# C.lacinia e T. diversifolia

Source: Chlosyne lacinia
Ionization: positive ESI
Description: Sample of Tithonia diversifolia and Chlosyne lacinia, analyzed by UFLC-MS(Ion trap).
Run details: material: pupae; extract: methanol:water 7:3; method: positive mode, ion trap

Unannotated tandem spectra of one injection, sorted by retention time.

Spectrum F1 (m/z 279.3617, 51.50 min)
m=149.117;h=92
m=167.193;h=2
m=200.023;h=5
m=201.129;h=23
m=205.126;h=46
m=219.176;h=100
m=223.043;h=7
m=225.273;h=5

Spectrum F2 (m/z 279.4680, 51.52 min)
m=149.119;h=100
m=155.179;h=3
m=167.061;h=3
m=191.077;h=3
m=196.995;h=3
m=201.196;h=6
m=205.184;h=39
m=215.211;h=2
m=219.104;h=57
m=223.211;h=5
m=251.273;h=2
m=261.137;h=3

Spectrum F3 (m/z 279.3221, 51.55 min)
m=149.125;h=100
m=167.134;h=3
m=201.163;h=6
m=205.103;h=47
m=217.164;h=7
m=219.154;h=57
m=261.211;h=3

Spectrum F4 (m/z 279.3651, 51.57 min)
m=149.121;h=100
m=167.106;h=8
m=190.936;h=3
m=201.098;h=10
m=205.113;h=77
m=215.148;h=7
m=219.114;h=99
m=237.024;h=4

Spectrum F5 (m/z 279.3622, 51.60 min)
m=149.145;h=100
m=191.930;h=2
m=201.107;h=11
m=204.813;h=3
m=205.124;h=27
m=219.118;h=61
m=233.230;h=4

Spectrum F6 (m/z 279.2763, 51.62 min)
m=149.121;h=100
m=205.142;h=38
m=219.083;h=30
m=223.155;h=5
m=243.180;h=2

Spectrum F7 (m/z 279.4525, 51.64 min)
m=149.106;h=100
m=167.174;h=4
m=191.127;h=3
m=194.992;h=4
m=201.113;h=7
m=204.214;h=4
m=205.159;h=36
m=219.100;h=57
m=223.181;h=9
m=233.086;h=2

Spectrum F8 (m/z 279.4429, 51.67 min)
m=149.107;h=100
m=167.104;h=3
m=201.064;h=3
m=205.114;h=31
m=205.231;h=4
m=219.147;h=64
m=220.086;h=3
m=243.228;h=3

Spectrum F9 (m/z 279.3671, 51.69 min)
m=149.152;h=100
m=166.961;h=2
m=201.101;h=12
m=202.242;h=4
m=204.211;h=2
m=205.135;h=55
m=215.152;h=9
m=219.136;h=69
m=223.129;h=8
m=243.117;h=2
m=261.192;h=5

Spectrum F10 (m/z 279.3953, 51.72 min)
m=149.134;h=100
m=165.117;h=2
m=166.992;h=2
m=173.086;h=4
m=190.998;h=2
m=201.112;h=19
m=205.117;h=38
m=219.142;h=46
m=261.049;h=2

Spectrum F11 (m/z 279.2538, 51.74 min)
m=149.137;h=100
m=191.116;h=3
m=201.066;h=8
m=205.144;h=24
m=215.174;h=4
m=219.101;h=53
m=264.211;h=2

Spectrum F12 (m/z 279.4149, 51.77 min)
m=149.150;h=100
m=187.179;h=2
m=189.202;h=3
m=201.231;h=3
m=204.811;h=8
m=205.130;h=57
m=219.146;h=51
m=233.179;h=2
m=243.186;h=5
m=261.216;h=4

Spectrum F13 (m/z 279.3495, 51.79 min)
m=149.138;h=100
m=167.117;h=3
m=189.242;h=3
m=191.075;h=3
m=197.167;h=4
m=201.160;h=10
m=205.130;h=55
m=219.161;h=62
m=223.126;h=8
m=261.086;h=2

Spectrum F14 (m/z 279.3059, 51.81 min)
m=143.178;h=2
m=149.143;h=100
m=201.138;h=24
m=205.174;h=30
m=215.185;h=2
m=219.150;h=43
m=223.142;h=6

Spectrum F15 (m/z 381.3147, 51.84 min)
m=173.217;h=13
m=179.181;h=17
m=181.193;h=18
m=187.205;h=14
m=197.174;h=18
m=201.157;h=16
m=205.146;h=15
m=215.209;h=52
m=225.193;h=54
m=229.215;h=15
m=243.177;h=100
m=261.198;h=65
m=275.215;h=43
m=293.173;h=17

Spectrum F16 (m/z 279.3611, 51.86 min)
m=149.098;h=100
m=150.088;h=6
m=191.144;h=6
m=201.128;h=13
m=205.167;h=27
m=219.110;h=44
m=223.054;h=3
m=237.982;h=2
m=261.055;h=3

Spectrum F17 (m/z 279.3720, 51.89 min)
m=149.136;h=100
m=167.148;h=2
m=181.187;h=5
m=201.161;h=2
m=204.210;h=4
m=205.173;h=42
m=219.132;h=44
m=223.174;h=4

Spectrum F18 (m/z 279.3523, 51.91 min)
m=149.112;h=100
m=201.237;h=2
m=205.111;h=34
m=219.137;h=64
m=223.273;h=3
m=256.055;h=3
m=261.247;h=3

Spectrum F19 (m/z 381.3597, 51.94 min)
m=163.140;h=13
m=173.203;h=24
m=179.210;h=12
m=181.217;h=21
m=187.179;h=16
m=197.187;h=48
m=199.205;h=33
m=215.190;h=79
m=225.187;h=49
m=233.239;h=13
m=243.154;h=100
m=261.177;h=92
m=275.190;h=33
m=279.227;h=12

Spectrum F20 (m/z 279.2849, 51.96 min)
m=149.109;h=100
m=191.139;h=4
m=205.124;h=39
m=219.134;h=30
m=243.174;h=2

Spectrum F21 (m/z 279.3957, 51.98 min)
m=141.179;h=2
m=149.151;h=100
m=171.148;h=3
m=174.148;h=4
m=191.178;h=6
m=201.135;h=11
m=205.156;h=35
m=219.106;h=45
m=220.085;h=3
m=261.214;h=6

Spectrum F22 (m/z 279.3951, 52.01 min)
m=149.132;h=100
m=191.184;h=7
m=201.209;h=10
m=204.259;h=2
m=205.160;h=49
m=219.136;h=53
m=223.200;h=2
m=243.304;h=3
m=261.224;h=3

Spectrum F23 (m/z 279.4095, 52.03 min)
m=149.120;h=100
m=191.171;h=4
m=201.148;h=11
m=205.103;h=45
m=219.125;h=96
m=223.083;h=4

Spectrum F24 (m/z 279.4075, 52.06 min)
m=149.125;h=100
m=167.211;h=3
m=191.174;h=3
m=201.131;h=6
m=204.762;h=4
m=205.119;h=44
m=219.142;h=39
m=223.183;h=4
m=243.086;h=2
m=261.216;h=7

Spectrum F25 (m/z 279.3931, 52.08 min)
m=149.094;h=100
m=183.148;h=5
m=191.077;h=3
m=201.148;h=13
m=205.126;h=33
m=219.121;h=41
m=223.133;h=5
m=261.071;h=3

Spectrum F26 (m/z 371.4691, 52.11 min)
m=146.823;h=8
m=147.171;h=100
m=148.086;h=2
m=217.242;h=3
m=223.211;h=3
m=241.256;h=34
m=259.243;h=44
m=265.117;h=3
m=269.086;h=6
m=309.336;h=3
m=347.961;h=2
m=355.188;h=24

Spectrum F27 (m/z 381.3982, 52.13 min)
m=171.207;h=20
m=173.171;h=18
m=181.192;h=24
m=187.194;h=25
m=197.205;h=47
m=199.173;h=21
m=201.208;h=19
m=207.127;h=15
m=215.145;h=69
m=225.183;h=39
m=243.162;h=100
m=261.189;h=87
m=275.171;h=14
m=293.232;h=12

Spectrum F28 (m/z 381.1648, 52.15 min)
m=163.113;h=22
m=169.211;h=19
m=179.226;h=33
m=181.180;h=31
m=187.187;h=29
m=197.148;h=23
m=199.171;h=17
m=201.174;h=34
m=215.197;h=55
m=225.168;h=27
m=243.198;h=95
m=261.217;h=100
m=293.166;h=24
m=363.312;h=18

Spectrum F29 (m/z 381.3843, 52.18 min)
m=161.117;h=23
m=179.183;h=21
m=181.195;h=28
m=197.168;h=50
m=201.151;h=19
m=205.175;h=16
m=215.179;h=100
m=225.167;h=53
m=233.188;h=14
m=243.160;h=67
m=261.185;h=97
m=275.191;h=38
m=279.201;h=14
m=293.246;h=16

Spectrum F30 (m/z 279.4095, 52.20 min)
m=149.117;h=100
m=191.131;h=5
m=201.162;h=6
m=205.134;h=64
m=219.129;h=85
m=223.220;h=5
m=236.805;h=2

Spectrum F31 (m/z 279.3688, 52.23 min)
m=149.130;h=100
m=167.148;h=4
m=172.961;h=4
m=197.211;h=2
m=199.086;h=4
m=201.117;h=14
m=205.141;h=49
m=219.127;h=70
m=261.221;h=4

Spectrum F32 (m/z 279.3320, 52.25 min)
m=149.116;h=100
m=191.126;h=2
m=201.146;h=6
m=205.118;h=32
m=219.156;h=53
m=223.116;h=6
m=237.211;h=2

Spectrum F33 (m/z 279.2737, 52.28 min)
m=149.105;h=100
m=201.151;h=8
m=205.137;h=41
m=219.104;h=54
m=223.175;h=3

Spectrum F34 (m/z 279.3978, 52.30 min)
m=149.091;h=100
m=173.180;h=2
m=201.092;h=7
m=201.246;h=3
m=205.137;h=50
m=207.148;h=4
m=215.197;h=4
m=219.125;h=70
m=233.898;h=4
m=243.170;h=4
m=261.131;h=4

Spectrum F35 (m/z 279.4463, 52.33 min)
m=149.124;h=100
m=187.064;h=2
m=201.093;h=3
m=205.136;h=41
m=219.117;h=65
m=261.171;h=3

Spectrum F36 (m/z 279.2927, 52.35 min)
m=149.137;h=100
m=173.148;h=4
m=191.054;h=5
m=201.118;h=10
m=205.141;h=35
m=209.055;h=4
m=219.129;h=86
m=223.104;h=5
m=243.211;h=4
m=261.193;h=5
m=263.242;h=4

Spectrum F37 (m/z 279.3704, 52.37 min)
m=149.119;h=100
m=201.129;h=4
m=205.136;h=37
m=219.111;h=40

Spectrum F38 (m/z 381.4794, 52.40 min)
m=163.194;h=13
m=169.154;h=14
m=181.179;h=33
m=187.207;h=23
m=197.170;h=21
m=199.227;h=26
m=201.174;h=27
m=205.190;h=11
m=215.186;h=84
m=225.169;h=29
m=243.164;h=100
m=247.197;h=14
m=261.203;h=74
m=275.212;h=25

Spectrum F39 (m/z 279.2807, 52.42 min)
m=149.116;h=100
m=201.097;h=8
m=204.780;h=9
m=205.172;h=48
m=219.168;h=46
m=223.242;h=3
m=261.231;h=4

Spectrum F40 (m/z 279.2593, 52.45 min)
m=149.132;h=100
m=163.086;h=3
m=167.085;h=2
m=191.168;h=7
m=193.211;h=2
m=201.177;h=4
m=205.084;h=38
m=219.132;h=56
m=243.144;h=2
m=261.273;h=4

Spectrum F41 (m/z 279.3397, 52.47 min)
m=149.109;h=100
m=164.210;h=2
m=189.133;h=3
m=191.208;h=4
m=201.106;h=6
m=205.128;h=52
m=219.125;h=50
m=222.797;h=2
m=243.234;h=3

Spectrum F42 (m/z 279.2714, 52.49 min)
m=149.141;h=100
m=191.098;h=3
m=201.159;h=7
m=205.161;h=49
m=219.145;h=75
m=233.148;h=3

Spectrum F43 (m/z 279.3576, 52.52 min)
m=149.135;h=100
m=201.085;h=37
m=205.126;h=43
m=219.140;h=97

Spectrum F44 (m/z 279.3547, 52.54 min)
m=149.134;h=100
m=189.148;h=2
m=201.154;h=4
m=205.152;h=53
m=219.135;h=60
m=243.296;h=3

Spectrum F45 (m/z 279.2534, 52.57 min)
m=149.137;h=100
m=201.166;h=10
m=205.150;h=47
m=219.139;h=61

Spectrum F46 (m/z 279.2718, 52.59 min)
m=149.116;h=100
m=187.217;h=3
m=191.079;h=9
m=201.072;h=7
m=205.175;h=41
m=219.167;h=52
m=254.992;h=3
m=261.196;h=3

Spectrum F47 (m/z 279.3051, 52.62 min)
m=149.138;h=100
m=191.177;h=5
m=201.089;h=12
m=205.092;h=18
m=208.211;h=3
m=215.137;h=2
m=219.115;h=49
m=221.086;h=5
m=223.211;h=3
m=233.148;h=3

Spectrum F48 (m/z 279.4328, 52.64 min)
m=149.123;h=100
m=191.096;h=11
m=201.120;h=8
m=205.144;h=58
m=219.154;h=60
m=222.740;h=3
m=223.058;h=7
m=233.179;h=3
m=243.180;h=2
m=261.242;h=4

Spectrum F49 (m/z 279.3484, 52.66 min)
m=149.121;h=100
m=167.115;h=4
m=201.163;h=10
m=205.160;h=45
m=219.116;h=77
m=221.179;h=2
m=233.008;h=2
m=243.252;h=7
m=261.221;h=2

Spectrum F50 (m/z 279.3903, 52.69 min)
m=149.125;h=100
m=167.086;h=3
m=201.115;h=8
m=205.095;h=28
m=215.090;h=2
m=219.132;h=60
m=223.234;h=3
m=237.929;h=2
m=243.117;h=2

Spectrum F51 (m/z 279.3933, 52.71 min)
m=125.148;h=3
m=149.119;h=100
m=201.228;h=5
m=204.089;h=3
m=205.165;h=55
m=219.167;h=46
m=223.173;h=3
m=242.086;h=3

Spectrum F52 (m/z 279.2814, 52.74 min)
m=149.106;h=100
m=191.169;h=5
m=201.140;h=11
m=203.148;h=3
m=205.196;h=46
m=215.117;h=2
m=219.127;h=63
m=223.161;h=3
m=233.211;h=4
m=251.211;h=2

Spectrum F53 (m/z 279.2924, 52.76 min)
m=149.145;h=100
m=167.023;h=2
m=201.098;h=4
m=205.150;h=36
m=219.098;h=57
m=220.023;h=4
m=223.206;h=5
m=261.075;h=4

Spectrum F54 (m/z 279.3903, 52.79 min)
m=149.111;h=100
m=173.086;h=3
m=201.134;h=5
m=205.115;h=34
m=215.148;h=2
m=219.146;h=59

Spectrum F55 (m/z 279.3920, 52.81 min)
m=149.095;h=100
m=157.179;h=2
m=201.076;h=18
m=204.807;h=6
m=205.128;h=71
m=215.117;h=5
m=219.141;h=71
m=261.179;h=4

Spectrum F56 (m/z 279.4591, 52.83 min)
m=149.074;h=100
m=173.126;h=3
m=191.243;h=3
m=197.180;h=3
m=201.135;h=3
m=205.114;h=55
m=217.179;h=3
m=219.118;h=51
m=223.236;h=6
m=243.233;h=3

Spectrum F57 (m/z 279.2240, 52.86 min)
m=149.116;h=100
m=167.095;h=3
m=173.148;h=2
m=201.063;h=11
m=205.185;h=37
m=215.217;h=3
m=219.105;h=83
m=220.117;h=4
m=223.086;h=6
m=243.219;h=5
m=261.157;h=3
m=277.086;h=2

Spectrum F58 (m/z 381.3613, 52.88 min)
m=161.147;h=14
m=187.138;h=10
m=189.173;h=8
m=197.142;h=32
m=199.142;h=8
m=215.214;h=54
m=221.188;h=10
m=225.155;h=21
m=233.108;h=8
m=243.155;h=100
m=247.215;h=8
m=261.172;h=53
m=275.237;h=12
m=293.108;h=8

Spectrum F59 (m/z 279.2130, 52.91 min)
m=149.123;h=100
m=167.127;h=2
m=201.105;h=5
m=205.108;h=42
m=219.168;h=39
m=261.232;h=2

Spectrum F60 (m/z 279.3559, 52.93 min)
m=149.140;h=83
m=177.148;h=3
m=187.242;h=3
m=191.147;h=4
m=205.124;h=49
m=219.133;h=100
m=223.117;h=4
